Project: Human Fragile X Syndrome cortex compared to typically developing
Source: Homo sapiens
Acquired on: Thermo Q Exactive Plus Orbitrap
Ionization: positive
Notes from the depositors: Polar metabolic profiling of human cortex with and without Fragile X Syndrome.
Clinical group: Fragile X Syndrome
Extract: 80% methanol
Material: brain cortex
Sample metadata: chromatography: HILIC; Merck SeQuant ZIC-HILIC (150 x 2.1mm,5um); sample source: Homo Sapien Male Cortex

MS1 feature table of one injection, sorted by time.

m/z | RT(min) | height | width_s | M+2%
399.250 | 0.15 | 3.1e4 | 10 | -
164.136 | 0.15 | 2.7e4 | 7 | -
125.060 | 0.15 | 2.6e4 | 29 | -
185.082 | 0.20 | 3.4e4 | 16 | -
173.081 | 0.22 | 2.7e4 | 12 | -
105.954 | 0.24 | 1.8e5 | 9 | -
278.038 | 0.27 | 2.2e5 | 10 | -
121.029 | 0.27 | 3.1e4 | 18 | -
182.081 | 0.27 | 3.0e4 | 7 | -
90.018 | 0.27 | 2.4e4 | 10 | -
183.186 | 0.29 | 4.3e5 | 6 | -
156.158 | 0.29 | 3.7e5 | 6 | -
243.185 | 0.29 | 3.4e5 | 6 | -
409.271 | 0.29 | 2.4e5 | 7 | -
423.130 | 0.29 | 1.9e5 | 9 | -
229.170 | 0.29 | 1.5e5 | 6 | -
411.094 | 0.29 | 1.2e5 | 9 | -
352.182 | 0.29 | 1.1e5 | 10 | -
158.083 | 0.29 | 1.0e5 | 13 | -
204.051 | 0.29 | 1.0e5 | 19 | -
371.081 | 0.29 | 6.5e4 | 7 | -
230.248 | 0.29 | 4.7e4 | 7 | -
149.074 | 0.29 | 4.6e4 | 10 | -
202.108 | 0.29 | 3.6e4 | 69 | -
238.167 | 0.29 | 3.4e4 | 25 | -
134.118 | 0.29 | 3.2e4 | 22 | -
178.086 | 0.29 | 3.2e4 | 12 | -
168.102 | 0.29 | 3.1e4 | 16 | -
121.101 | 0.29 | 2.8e4 | 17 | -
435.167 | 0.32 | 5.5e5 | 6 | 49
280.097 | 0.32 | 1.9e5 | 9 | -
133.076 | 0.32 | 1.8e5 | 7 | -
290.074 | 0.32 | 1.5e5 | 9 | -
463.198 | 0.32 | 1.2e5 | 7 | -
245.165 | 0.32 | 1.2e5 | 7 | -
277.105 | 0.32 | 7.6e4 | 20 | -
264.196 | 0.32 | 3.3e4 | 26 | -
292.227 | 0.32 | 3.3e4 | 6 | -
282.279 | 0.32 | 2.6e4 | 22 | -
258.243 | 0.32 | 2.5e4 | 10 | -
